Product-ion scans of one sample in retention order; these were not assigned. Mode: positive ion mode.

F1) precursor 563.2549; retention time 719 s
# mz	Relative intensity [%]
414.4254	30
461.4257	45
465.1615	22
502.9362	45
504.6676	43
507.1721	95
517.3887	35
520.0768	24
527.9333	43
536.3268	26
542.0593	26
545.3624	86
546.3234	100
554.3314	92

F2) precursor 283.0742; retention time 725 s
# mz	Relative intensity [%]
227.0432	2
241.0646	33
283.0748	100

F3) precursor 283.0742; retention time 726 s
# mz	Relative intensity [%]
177.0938	7
198.9859	4
223.1150	9
225.0248	5
227.0998	9
229.2150	7
237.2070	4
241.1411	8
247.2152	19
248.2552	8
251.1765	4
265.1984	100
266.1158	8

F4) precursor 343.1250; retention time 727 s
# mz	Relative intensity [%]
105.0322	17
129.0681	5
175.0128	41
227.0433	83
231.0743	5
257.0533	9
283.1054	46
287.0638	100
313.1153	5
343.1259	86

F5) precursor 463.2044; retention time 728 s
# mz	Relative intensity [%]
128.9515	36
137.0672	26
147.1648	25
151.9994	26
223.0973	26
226.9952	25
313.2151	26
353.1832	40
354.1866	100
355.1886	90
407.0944	43
421.0241	26
436.2719	32

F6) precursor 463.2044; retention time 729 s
# mz	Relative intensity [%]
153.1172	11
329.0383	12
337.3267	7
403.2023	31
405.0178	8
406.3183	8
407.1348	22
418.9944	7
421.7841	9
426.8157	17
445.1601	75
446.1730	100
455.3463	9
457.3485	9

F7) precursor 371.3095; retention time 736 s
# mz	Relative intensity [%]
101.0584	6
111.0426	15
116.9665	15
129.0528	11
175.0129	18
195.0332	60
231.0749	11
259.0690	10
268.2596	15
268.9456	5
285.0055	11
315.1313	100
355.0651	4

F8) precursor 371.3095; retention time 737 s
# mz	Relative intensity [%]
129.0236	13
147.0327	12
241.0582	19
259.1480	56
268.2477	14
315.1303	100
329.0247	6
353.2134	7
355.0543	54

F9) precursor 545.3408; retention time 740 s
# mz	Relative intensity [%]
146.1711	9
160.0345	15
193.1298	17
485.1454	36
486.0373	18
487.1489	18
499.5167	17
501.4761	13
510.0635	18
527.3420	100
528.1171	55
528.8578	16
536.1611	15
536.8978	10

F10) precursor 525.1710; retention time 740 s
# mz	Relative intensity [%]
147.1149	7
239.0437	6
337.0192	58
413.0496	38
469.1113	100
525.1728	46

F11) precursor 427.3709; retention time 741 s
# mz	Relative intensity [%]
101.0585	44
111.0427	100
129.0529	59
147.0630	5
159.0783	6
269.2079	8

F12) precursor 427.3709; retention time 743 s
# mz	Relative intensity [%]
129.0030	13
269.1824	100
287.2294	28
409.2273	6
418.9204	5

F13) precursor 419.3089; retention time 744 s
# mz	Relative intensity [%]
127.1253	52
148.9990	11
273.1785	4
275.0858	100
293.1657	52
359.0711	4
361.2143	4
374.3611	5
401.3691	23
402.3528	19

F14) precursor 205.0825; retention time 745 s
# mz	Relative intensity [%]
93.9833	6
107.8596	9
109.1466	13
124.9187	5
132.9886	10
145.0550	40
149.0035	100
159.1197	4
162.9525	17
163.8948	62
187.1510	52
188.1431	24
201.0565	8
203.2610	6

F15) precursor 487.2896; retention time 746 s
# mz	Relative intensity [%]
319.1046	18
375.1667	100
431.2278	13

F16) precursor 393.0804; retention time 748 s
# mz	Relative intensity [%]
337.0191	100
393.0813	88

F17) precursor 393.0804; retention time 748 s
# mz	Relative intensity [%]
281.1584	5
336.9935	100
357.3885	4
375.1526	15

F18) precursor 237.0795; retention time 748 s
# mz	Relative intensity [%]
116.9665	82
134.9768	11
195.0333	100
237.0804	6

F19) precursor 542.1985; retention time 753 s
# mz	Relative intensity [%]
482.1475	4
524.4652	19
525.1543	100
525.8417	8

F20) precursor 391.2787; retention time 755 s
# mz	Relative intensity [%]
113.0849	27
148.9780	85
167.0079	19
261.1005	23
279.0967	100
373.2304	6

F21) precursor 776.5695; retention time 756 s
# mz	Relative intensity [%]
441.2885	6
591.6526	100
592.5300	6
596.8141	5
678.4103	5
679.1669	6
716.2156	6
732.5814	5
734.9670	6
748.0493	8
752.3501	6
758.3934	14
759.3219	11
776.5735	25

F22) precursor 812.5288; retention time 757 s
# mz	Relative intensity [%]
207.8707	82
454.2174	5
605.6395	92
627.5599	70
645.6471	10
714.6176	43
725.5775	100

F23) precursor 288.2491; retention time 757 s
# mz	Relative intensity [%]
106.0850	100
178.0685	11
227.1973	41
270.2389	4
288.2497	17

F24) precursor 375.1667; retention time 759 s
# mz	Relative intensity [%]
263.0432	100
319.1049	90
375.1669	21

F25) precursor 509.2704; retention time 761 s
# mz	Relative intensity [%]
230.9975	6
367.2496	8
380.2593	8
411.1874	7
424.0545	8
424.9384	6
440.1500	7
449.2120	27
450.1569	8
451.4163	8
453.1841	100
454.3351	23
491.2978	50
492.1270	18

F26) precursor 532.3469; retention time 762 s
# mz	Relative intensity [%]
277.2125	7
375.1669	100
431.2283	87
487.2899	32
532.3456	6

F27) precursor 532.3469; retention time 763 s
# mz	Relative intensity [%]
431.2241	20
487.3386	100
515.4050	25

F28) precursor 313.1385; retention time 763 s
# mz	Relative intensity [%]
91.0531	100
101.0582	16
105.0323	43
111.0427	47
129.0524	23
149.0211	79
183.0983	20
193.0984	48
201.0422	18
217.0979	8
255.8860	34
257.2456	10
267.0811	9
271.1659	8

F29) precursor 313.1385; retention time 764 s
# mz	Relative intensity [%]
91.0076	11
148.9828	11
183.0745	8
193.0854	7
205.0127	100
239.0690	25
253.1256	9
267.1366	12
295.1099	16

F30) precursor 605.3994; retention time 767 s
# mz	Relative intensity [%]
93.0687	13
95.0844	100
97.1000	49
107.0842	11
109.0998	66
111.1156	31
121.0997	38
123.1152	37
135.1150	42
137.1310	12
149.1302	18
151.1460	9
247.2379	10
265.2492	33

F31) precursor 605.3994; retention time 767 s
# mz	Relative intensity [%]
546.3392	14
547.3410	100
587.4684	5

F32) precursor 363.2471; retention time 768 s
# mz	Relative intensity [%]
149.0064	19
247.0285	100
265.1877	21
303.1280	6
319.1844	4
345.2777	22
346.2605	6

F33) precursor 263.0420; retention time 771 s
# mz	Relative intensity [%]
135.0804	7
165.1343	6
175.1979	6
177.1532	7
189.1907	8
201.0683	9
203.1675	6
207.1003	12
217.1686	7
219.2103	8
227.0151	7
235.2609	9
244.1260	6
245.1769	100

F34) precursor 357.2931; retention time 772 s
# mz	Relative intensity [%]
105.0323	15
115.0373	75
133.0480	5
219.2690	4
227.9223	26
236.9593	4
258.7954	5
267.9633	34
276.8130	8
287.0034	15
315.6588	4
316.8535	100
317.8533	6
326.8479	30

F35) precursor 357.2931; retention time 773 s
# mz	Relative intensity [%]
113.1442	4
114.9439	39
132.9850	21
227.0447	29
237.0617	5
245.1093	100
298.9228	4
301.0480	12
311.2093	6
339.0999	32
340.3091	17
341.1689	6

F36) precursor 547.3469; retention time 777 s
# mz	Relative intensity [%]
362.3772	5
393.0423	4
462.0293	4
486.1623	4
487.2856	100
488.1988	13
491.2429	7
503.0171	4
512.2496	5
515.2678	10
529.2953	17
530.2549	17

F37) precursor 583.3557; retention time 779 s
# mz	Relative intensity [%]
341.2472	13
464.1753	9
522.3778	12
523.1998	13
525.3024	100
526.9362	21
539.0371	13
542.1482	11
557.1630	30
564.4243	11
565.3978	22
566.3790	29
571.6406	10
574.5633	14

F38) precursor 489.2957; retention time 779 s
# mz	Relative intensity [%]
264.0463	7
319.1046	13
320.1084	43
321.1110	43
375.1657	10
376.1702	62
377.1725	100
433.1485	5
433.2336	4

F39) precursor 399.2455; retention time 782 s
# mz	Relative intensity [%]
98.9830	11
101.0949	15
124.9983	5
143.0084	22
199.0700	100
243.0954	4
299.1576	23
343.1266	5

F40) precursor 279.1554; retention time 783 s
# mz	Relative intensity [%]
95.0843	29
105.0323	7
109.0998	24
121.0996	11
123.1150	18
133.0998	8
135.1151	11
137.1312	7
147.1146	7
149.0213	100
197.0895	9
201.0425	6
243.2074	8
261.2177	17

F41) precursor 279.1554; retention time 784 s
# mz	Relative intensity [%]
118.8365	7
148.9560	41
167.0508	13
194.9928	22
196.9854	9
205.0185	36
219.1148	6
233.1783	25
236.0674	11
243.1992	14
261.1903	100
262.0942	25
268.9036	7
279.1570	10

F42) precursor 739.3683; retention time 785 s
# mz	Relative intensity [%]
253.0142	22
545.3953	100
654.1879	6
679.0759	4
681.3781	6
720.8419	5
721.5900	15
722.4932	9

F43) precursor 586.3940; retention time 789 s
# mz	Relative intensity [%]
431.3072	8
435.2789	7
487.2300	63
489.3091	8
525.2936	8
526.2814	81
527.3011	26
528.2940	10
543.1387	16
544.1871	15
545.2231	29
547.3187	12
568.3383	23
569.3798	100

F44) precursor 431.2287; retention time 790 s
# mz	Relative intensity [%]
98.9830	29
208.9501	6
263.0429	10
319.1047	54
375.1669	100

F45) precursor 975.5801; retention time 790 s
# mz	Relative intensity [%]
319.1056	8
320.1083	9
375.1671	92
376.1703	100
377.1730	35
431.2278	28
432.2320	44
433.2346	17
488.2962	5
531.2532	6

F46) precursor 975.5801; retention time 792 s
# mz	Relative intensity [%]
263.0378	5
264.1664	5
319.1032	12
375.1745	38
376.1575	55
377.1320	17
431.2800	28
432.2198	38
433.2057	24
487.2880	67
488.3301	100
489.2954	60

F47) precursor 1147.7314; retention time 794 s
# mz	Relative intensity [%]
502.9397	49
547.1536	85
739.3563	100
819.6416	62
822.4202	75
827.6359	46
946.8473	56
973.0927	72
989.5394	57
1026.7107	67
1052.6075	52
1103.5717	87
1129.2500	53
1129.9294	91

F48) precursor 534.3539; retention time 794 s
# mz	Relative intensity [%]
320.1089	5
321.1106	4
375.1661	19
376.1702	84
377.1728	100
432.2312	40
433.2343	79
488.2930	5
489.2953	27

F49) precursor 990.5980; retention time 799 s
# mz	Relative intensity [%]
503.6991	42
510.2905	28
553.7063	27
601.7638	45
616.5467	23
708.2999	25
722.4224	26
878.1987	28
903.3757	49
946.4958	38
947.2665	23
958.9965	38
972.7612	100
974.7219	26

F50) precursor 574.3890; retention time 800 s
# mz	Relative intensity [%]
263.0400	4
319.1036	27
375.1665	100
389.4496	4
431.2274	11
558.1616	5

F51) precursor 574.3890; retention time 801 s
# mz	Relative intensity [%]
194.9787	5
416.2372	5
431.2520	17
487.2845	100
488.3327	18
489.1876	4
516.1654	9
519.7869	5
530.4736	6
547.0241	10
548.4503	5
555.4169	5
556.6847	38
557.3905	62

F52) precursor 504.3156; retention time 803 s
# mz	Relative intensity [%]
319.1044	7
375.1676	35
376.1700	100
431.2257	16
432.2315	68
488.2940	24

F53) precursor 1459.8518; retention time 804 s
# mz	Relative intensity [%]
407.6629	11
435.1695	11
620.7363	12
689.8076	10
949.1826	14
950.6466	12
1008.7147	11
1092.8365	13
1174.0110	9
1179.0325	13
1376.1273	14
1384.4756	8
1414.7076	13
1459.8323	100

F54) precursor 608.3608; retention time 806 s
# mz	Relative intensity [%]
267.2732	11
380.2745	11
500.2196	11
545.6174	13
548.5958	18
549.2784	32
550.2066	51
551.3885	34
552.4311	22
563.4747	21
565.2877	28
590.5968	43
591.3941	100
593.3461	22

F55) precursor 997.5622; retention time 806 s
# mz	Relative intensity [%]
509.2709	57
510.2743	100
511.2781	52
531.2556	10

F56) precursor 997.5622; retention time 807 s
# mz	Relative intensity [%]
509.3040	53
510.2832	100
511.2784	63

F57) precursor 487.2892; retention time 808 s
# mz	Relative intensity [%]
319.1048	18
375.1668	100
431.2282	13

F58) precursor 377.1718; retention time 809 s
# mz	Relative intensity [%]
264.0466	11
265.0489	14
320.1086	26
321.1111	78
377.1732	100

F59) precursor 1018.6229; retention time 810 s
# mz	Relative intensity [%]
531.3960	74
532.3705	100
692.6837	4
931.5834	5
1000.1757	7
1018.6331	20

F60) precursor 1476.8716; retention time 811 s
# mz	Relative intensity [%]
745.2498	39
791.3384	30
872.2920	40
967.4697	36
968.7000	34
990.1821	83
1128.6621	32
1195.4767	89
1261.9586	28
1331.8816	85
1427.9083	41
1433.7633	100
1435.2122	81
1458.9242	36

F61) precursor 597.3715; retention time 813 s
# mz	Relative intensity [%]
207.2501	79
253.9860	71
423.3571	43
425.1808	42
434.4510	48
437.4302	42
463.3905	65
465.1930	40
509.4860	40
523.4331	41
541.2860	94
553.5474	50
579.3058	100
588.5015	37

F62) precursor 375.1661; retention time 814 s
# mz	Relative intensity [%]
263.0432	45
319.1049	100
375.1669	55

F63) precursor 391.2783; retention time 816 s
# mz	Relative intensity [%]
121.0625	66
193.0896	37
195.1861	50
216.8656	45
224.0096	100
253.0791	17
281.0584	73
310.2300	51
319.2628	97
330.3514	40
332.2259	43
349.3755	61
363.2942	68
373.1255	39

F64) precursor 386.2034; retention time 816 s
# mz	Relative intensity [%]
159.0781	15
187.1090	7
215.1397	62
257.0532	7
313.1154	100

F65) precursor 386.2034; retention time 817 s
# mz	Relative intensity [%]
229.1593	68
291.2703	34
297.9811	28
299.6736	40
313.0909	40
327.0180	69
327.7138	24
332.2420	27
341.2425	20
342.9099	42
344.1665	27
366.9517	58
369.3200	100
371.1840	50

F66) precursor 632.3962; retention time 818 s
# mz	Relative intensity [%]
146.0470	40
275.3153	5
543.3644	5
547.3972	24
560.2553	5
569.2668	4
572.2724	10
573.2580	5
574.5164	9
576.2939	10
589.2808	8
614.3842	100
615.4977	20
622.8928	6

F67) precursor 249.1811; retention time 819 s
# mz	Relative intensity [%]
118.0762	19
161.0939	100
176.1171	15
249.1813	14

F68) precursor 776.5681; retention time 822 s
# mz	Relative intensity [%]
184.0259	6
566.3953	5
589.6949	8
591.5823	100
631.1832	6
642.4839	8
648.5315	6
675.6985	5
691.1801	7
694.3435	6
715.6183	8
732.5812	9
758.2833	28
759.2651	16

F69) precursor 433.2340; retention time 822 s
# mz	Relative intensity [%]
98.9830	100
208.9502	20
210.9470	26
244.9937	4
377.1731	6

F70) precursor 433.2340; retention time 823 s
# mz	Relative intensity [%]
208.9935	5
210.8973	5
318.9432	6
320.8647	47
322.8979	37
376.1502	34
377.1800	100

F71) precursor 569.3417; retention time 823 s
# mz	Relative intensity [%]
121.0634	17
337.0208	14
393.0803	28
510.2764	17
511.2787	100
513.2184	9
531.2285	11

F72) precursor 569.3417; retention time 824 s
# mz	Relative intensity [%]
393.0877	13
449.1923	24
509.2541	6
510.3366	13
511.2645	100
512.4473	6
513.2444	20
514.3130	5
551.3161	14
552.3403	8
560.5340	48

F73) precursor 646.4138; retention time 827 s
# mz	Relative intensity [%]
142.0431	34
160.1584	72
314.8235	16
461.2036	13
531.3270	19
548.1974	9
558.2903	10
564.2315	9
586.3589	87
588.3214	15
591.3391	12
628.4980	100
629.5858	50
637.5424	14

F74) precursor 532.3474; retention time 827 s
# mz	Relative intensity [%]
375.1669	51
376.1708	100
431.2281	26
432.2321	99
488.2938	40

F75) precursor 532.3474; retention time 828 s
# mz	Relative intensity [%]
431.2599	6
432.2298	19
487.4008	15
488.3197	100

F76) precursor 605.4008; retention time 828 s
# mz	Relative intensity [%]
95.0844	100
97.1000	60
109.0998	78
111.1153	41
121.0996	35
123.1154	34
135.1148	39
137.1304	25
149.1310	27
151.1459	18
247.2374	28
265.2488	81
267.2658	21
563.2172	34

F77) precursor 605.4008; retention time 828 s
# mz	Relative intensity [%]
265.2109	14
267.3138	6
545.3289	5
546.2982	9
547.3400	100
549.2457	8
562.2620	7

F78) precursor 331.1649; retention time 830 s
# mz	Relative intensity [%]
91.0532	8
98.9828	100
108.0431	29
109.8713	7
117.0683	22
130.0850	11
148.0950	11
175.0130	13
176.9871	11
203.1035	20
204.8921	7
228.1998	10
271.2424	58
331.1652	18

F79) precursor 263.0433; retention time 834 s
# mz	Relative intensity [%]
151.1183	12
165.1344	17
181.2217	7
188.8579	19
201.0606	17
203.1420	9
211.0002	15
217.1549	8
217.9523	5
226.9753	4
230.7845	10
235.1884	20
245.2824	100
245.9508	13

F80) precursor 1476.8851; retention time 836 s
# mz	Relative intensity [%]
293.0181	46
833.3630	36
869.7646	38
875.8772	40
1056.5387	61
1309.6166	44
1318.6150	40
1364.6666	89
1389.8188	46
1440.9800	37
1458.8116	42
1459.7107	90
1460.6753	67
1469.1257	100

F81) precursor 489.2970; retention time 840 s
# mz	Relative intensity [%]
319.1050	5
320.1090	13
321.1112	11
375.1682	9
376.1709	58
377.1733	100
433.2345	17

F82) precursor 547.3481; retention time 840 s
# mz	Relative intensity [%]
487.3084	100
488.4211	7
515.2628	5
529.3263	4
538.6553	17

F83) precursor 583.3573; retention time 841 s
# mz	Relative intensity [%]
525.3014	100
527.1451	4
565.3776	12
566.3741	7

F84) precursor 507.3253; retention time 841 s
# mz	Relative intensity [%]
98.0267	7
104.9207	6
195.0001	11
255.7415	6
341.8645	6
362.2386	6
376.1710	15
377.1736	70
378.1758	77
431.3413	6
433.2352	34
434.2378	100
490.2999	65
502.2700	6

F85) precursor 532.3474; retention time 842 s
# mz	Relative intensity [%]
375.1670	100
431.2285	83
487.2899	32
532.3469	6

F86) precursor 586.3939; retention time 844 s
# mz	Relative intensity [%]
415.2651	6
487.3174	95
525.3623	46
526.3070	100
527.3746	23
528.3334	12
529.2914	9
530.3273	19
531.3491	15
545.3063	52
563.4547	6
568.7740	77
569.5601	39
577.6212	10

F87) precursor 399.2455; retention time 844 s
# mz	Relative intensity [%]
98.9830	11
101.0948	13
124.9982	5
143.0084	19
199.0701	100
299.1576	21

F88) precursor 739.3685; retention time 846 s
# mz	Relative intensity [%]
471.6916	29
479.3468	67
488.4898	39
497.2533	22
509.2175	41
512.2760	21
561.5237	22
581.5181	44
636.3430	27
642.4692	25
649.5547	35
683.2543	98
716.8317	50
721.5020	100

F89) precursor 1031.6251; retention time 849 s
# mz	Relative intensity [%]
133.0840	6
176.1976	5
389.7163	5
411.1267	5
437.0713	4
529.1776	6
531.2805	5
563.2162	7
863.3055	8
919.3719	42
920.3651	16
974.4494	8
975.4278	100
976.4320	49

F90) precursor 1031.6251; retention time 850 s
# mz	Relative intensity [%]
531.2783	5
866.3368	5
973.9590	5
974.6705	40
975.5319	100
976.6366	31
1013.5924	34
1014.6740	16

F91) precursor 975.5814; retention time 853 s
# mz	Relative intensity [%]
319.1038	15
320.1078	8
375.1674	92
376.1705	100
377.1727	33
431.2272	32
432.2319	40
433.2345	14
488.2942	6

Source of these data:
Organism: Homo sapiens
Mass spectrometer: LTQ Orbitrap Velos
Sample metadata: material: cultured lung cells, lipid extract; method: lipidomics LC-MS/MS, positive mode, C18 column, LTQ Orbitrap Velos; extract: MPLEx chloroform/methanol, organic phase (lipids); treatment: mock infection; time: 24 h; strain: Calu-3
Dataset: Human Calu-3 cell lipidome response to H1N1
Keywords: omics, lipidomics, H7N9
